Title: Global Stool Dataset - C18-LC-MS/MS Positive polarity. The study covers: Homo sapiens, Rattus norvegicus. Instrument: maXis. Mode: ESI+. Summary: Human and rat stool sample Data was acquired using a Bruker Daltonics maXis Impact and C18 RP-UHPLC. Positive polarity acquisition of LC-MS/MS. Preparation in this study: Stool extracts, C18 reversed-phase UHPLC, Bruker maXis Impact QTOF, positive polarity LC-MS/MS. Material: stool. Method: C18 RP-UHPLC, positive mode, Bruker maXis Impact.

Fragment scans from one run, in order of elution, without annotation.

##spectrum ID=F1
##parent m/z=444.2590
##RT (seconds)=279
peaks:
126.093  10
134.064  10
150.058  21
152.074  33
154.090  14
166.088  10
168.106  18
227.123  11
229.137  12
241.137  8
283.150  10
284.136  11
299.145  11
301.160  100
302.162  21
317.156  32
318.161  9
444.260  22
//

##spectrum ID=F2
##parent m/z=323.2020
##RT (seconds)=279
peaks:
108.083  87
120.083  9
121.090  4
124.078  14
138.094  23
150.094  9
156.106  14
162.093  6
166.089  21
167.094  5
168.105  50
169.109  7
180.105  100
181.109  12
218.121  6
232.140  6
245.169  24
305.192  6
//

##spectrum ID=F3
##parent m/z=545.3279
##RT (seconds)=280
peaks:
133.089  50
137.063  43
166.092  38
168.104  46
177.116  43
180.106  100
181.104  30
199.101  28
233.098  24
257.133  24
287.150  25
304.125  22
305.194  30
327.173  27
421.217  32
529.257  22
542.301  30
543.247  22
//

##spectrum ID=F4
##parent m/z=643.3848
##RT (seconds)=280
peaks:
138.094  7
164.073  4
166.090  28
168.105  9
180.106  54
181.108  10
182.085  6
245.169  16
246.174  3
305.193  100
306.195  20
307.198  3
485.148  3
//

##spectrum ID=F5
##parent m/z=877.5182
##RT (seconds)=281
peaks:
131.076  2
133.088  2
134.093  2
166.091  2
177.115  2
180.106  5
181.112  2
182.084  2
229.161  1
305.192  7
306.194  1
355.170  2
356.176  1
565.298  1
583.330  1
833.285  2
875.235  1
877.517  100
//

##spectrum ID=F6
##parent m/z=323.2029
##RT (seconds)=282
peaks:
108.084  78
109.086  7
110.099  5
120.083  8
121.091  6
124.079  11
138.094  23
150.094  7
156.105  13
162.095  6
166.089  16
167.096  5
168.105  48
180.105  100
181.107  11
218.123  8
245.170  19
246.172  5
//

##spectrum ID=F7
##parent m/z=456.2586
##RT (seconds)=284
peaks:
108.083  13
120.084  100
121.087  20
150.095  12
164.072  9
165.079  10
166.086  12
168.106  54
180.106  13
227.157  18
287.180  50
288.184  14
313.161  36
331.173  20
412.269  65
413.274  20
414.271  9
456.259  37
//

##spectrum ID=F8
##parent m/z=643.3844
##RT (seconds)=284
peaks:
138.094  8
166.090  29
167.092  4
168.105  7
180.105  53
181.108  7
245.170  18
246.174  4
305.192  100
306.195  20
//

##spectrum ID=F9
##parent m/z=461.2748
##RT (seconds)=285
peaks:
102.068  17
124.082  21
133.088  100
134.093  17
144.079  45
146.095  14
166.088  29
168.083  25
168.109  18
177.116  66
180.106  98
181.104  14
188.084  14
221.141  26
293.118  18
347.178  15
371.239  23
458.275  15
//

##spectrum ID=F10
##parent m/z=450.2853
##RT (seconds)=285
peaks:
102.071  58
111.077  31
120.083  26
124.083  59
133.090  100
139.040  31
146.096  67
150.094  26
168.104  41
177.112  39
178.089  25
180.105  66
181.109  31
206.119  23
244.104  24
293.188  30
308.119  36
326.134  32
//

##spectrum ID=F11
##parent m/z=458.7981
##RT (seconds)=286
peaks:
120.084  84
121.090  20
126.094  31
133.089  75
134.095  22
144.080  31
150.096  25
166.091  23
168.080  31
168.102  28
177.117  32
180.104  100
185.169  27
246.152  37
313.165  23
331.172  46
371.236  28
412.268  30
//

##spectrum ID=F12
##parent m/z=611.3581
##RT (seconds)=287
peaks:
166.090  10
180.106  12
343.172  43
344.179  55
345.188  100
346.190  21
468.259  8
469.263  9
470.276  86
471.279  24
484.256  6
485.264  5
486.270  65
487.274  17
488.275  5
591.332  6
609.340  20
611.356  82
//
